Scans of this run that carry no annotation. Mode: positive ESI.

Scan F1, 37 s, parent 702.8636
90.977 6
158.964 25
226.951 100
227.954 3
232.906 3
294.937 5
300.895 5
362.926 15
363.033 4
368.881 3
430.912 6
436.870 2

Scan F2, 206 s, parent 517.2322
102.056 4
116.072 6
155.116 5
183.113 100
184.115 12
211.107 12
215.137 3
227.099 7
228.134 5
230.113 4
301.115 4
312.154 77
313.157 14
314.163 4
340.150 39
341.156 4
455.214 9
456.216 3

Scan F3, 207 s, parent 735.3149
87.056 38
158.091 22
175.072 21
186.087 45
201.086 15
247.127 24
255.105 13
261.119 15
271.103 25
273.117 12
289.112 75
290.115 19
298.101 11
301.117 14
315.128 37
316.112 16
332.153 29
342.138 17
358.157 14
360.151 100
361.153 14
402.161 12
426.166 11
430.158 18
444.172 21
453.170 11
471.186 20
472.165 26
489.194 52
490.202 21
586.212 12
587.204 11
604.218 36
717.299 12
718.300 14
735.316 40

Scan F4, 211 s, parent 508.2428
86.097 9
104.053 33
129.102 9
130.070 6
136.077 6
173.128 100
174.131 12
175.090 27
177.087 15
187.112 6
201.123 46
202.123 7
203.085 21
256.127 9
274.141 6
287.140 5
308.130 10
332.161 20
334.165 5

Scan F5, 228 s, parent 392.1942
84.082 5
86.098 6
88.039 6
104.053 9
110.072 100
120.081 20
129.100 7
136.076 7
138.065 8
153.068 7
155.084 6
170.091 19
207.125 5
209.138 13
215.138 25
216.083 6
216.139 7
218.095 8
232.118 6
237.133 18
251.095 23
252.081 8
253.097 6
269.107 11
276.143 11
278.110 8
279.091 14
288.144 9
301.090 6
306.152 5
324.162 6
325.187 6
349.102 7
365.139 25
367.139 5
383.148 50

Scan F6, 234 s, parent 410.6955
86.097 42
87.100 6
88.043 5
101.071 9
104.053 11
120.082 6
133.031 26
142.059 6
142.122 21
143.120 17
150.058 30
166.091 5
167.047 5
169.133 7
184.071 22
187.143 100
188.149 11
195.039 18
201.098 12
202.081 5
212.067 26
215.139 17
229.092 40
229.156 5
238.081 6
240.059 11
255.109 6
255.206 5
268.058 9
285.086 5
310.067 11
325.165 6
327.093 15
328.102 7
329.180 11
344.119 29

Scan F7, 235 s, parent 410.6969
84.082 5
86.097 37
87.057 8
88.041 16
101.072 9
102.056 6
104.053 19
133.031 25
142.060 6
142.122 12
143.115 6
150.058 35
166.085 5
167.044 5
169.133 7
183.113 6
184.072 13
187.143 100
188.146 15
195.041 9
201.098 6
201.121 8
212.066 20
215.137 19
228.137 12
229.092 26
230.078 7
238.085 8
268.057 12
280.126 5
282.069 5
309.087 7
310.065 13
327.093 9
329.183 9
344.120 21

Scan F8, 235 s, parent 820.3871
187.144 36
212.068 12
215.139 30
229.092 43
230.079 11
327.094 19
329.183 17
343.162 17
344.120 100
345.122 16
412.181 11
429.212 11
440.178 11
443.226 13
457.203 29
458.206 11
495.219 8
523.216 11
524.201 10
540.242 15
541.224 29
542.230 11
558.251 78
559.255 25
606.255 11
626.312 11
636.299 10
637.285 9
643.341 15
653.325 14
654.312 18
655.314 9
671.334 32
672.337 14
803.363 10
820.386 52

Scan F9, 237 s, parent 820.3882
86.098 9
187.145 56
201.098 8
212.066 10
215.139 37
229.093 50
230.078 17
310.066 11
327.094 19
329.183 18
343.160 18
344.119 100
345.121 19
412.185 13
429.208 9
443.225 11
457.205 30
458.205 10
523.213 16
524.202 11
540.242 19
541.226 32
542.229 9
558.252 84
559.253 20
606.252 10
626.313 9
636.300 9
643.339 13
653.326 17
654.314 17
655.310 8
671.336 32
672.343 11
803.361 8
820.387 49

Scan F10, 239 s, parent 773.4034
86.097 20
101.070 4
173.091 4
199.181 31
201.124 32
215.139 6
227.068 5
227.175 17
229.118 23
242.149 14
244.095 9
246.143 4
301.112 15
302.100 10
319.124 23
342.202 100
343.205 10
344.211 6
357.178 27
415.184 6
427.292 14
432.205 5
455.289 16
470.263 11
471.275 4
472.214 4
472.314 7
473.206 4
487.237 5
498.255 4
538.282 11
555.347 6
583.343 14
584.348 5
698.379 11
773.404 25

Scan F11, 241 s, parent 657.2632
120.084 3
122.061 2
124.075 5
129.102 3
169.102 2
173.092 100
174.095 7
183.075 3
184.105 2
209.057 8
211.072 3
253.082 11
254.087 2
268.100 2
270.107 4
287.135 7
299.099 3
299.143 4
301.153 7
302.155 3
343.164 81
344.168 20
345.169 3
347.104 3
427.173 3
428.169 2
450.205 4
451.205 2
464.218 37
465.226 19
466.229 8
467.204 3
507.190 5
571.220 3
587.291 14
588.293 7

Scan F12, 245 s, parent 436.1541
86.097 5
129.101 4
136.076 3
188.069 3
195.058 3
199.088 6
210.092 3
212.094 6
213.100 3
214.111 11
227.117 59
228.123 19
229.128 6
241.064 6
241.134 11
242.106 3
243.111 3
254.104 14
255.112 22
256.116 3
268.120 11
269.128 35
270.130 6
271.107 5
272.115 66
273.118 16
286.131 19
287.138 100
288.141 29
289.150 4
297.128 3
300.110 11
301.114 6
315.134 45
316.136 7
317.141 3

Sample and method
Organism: Kyphosus sandwicensis
Mass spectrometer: maXis
Study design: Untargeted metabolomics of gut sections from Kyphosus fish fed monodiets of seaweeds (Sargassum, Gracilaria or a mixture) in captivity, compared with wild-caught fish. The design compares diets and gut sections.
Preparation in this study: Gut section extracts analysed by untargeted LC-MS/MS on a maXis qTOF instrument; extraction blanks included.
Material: gut (foregut or midgut)
Setting: farmed
Treatment: mixed Sargassum and Gracilaria diet
Study: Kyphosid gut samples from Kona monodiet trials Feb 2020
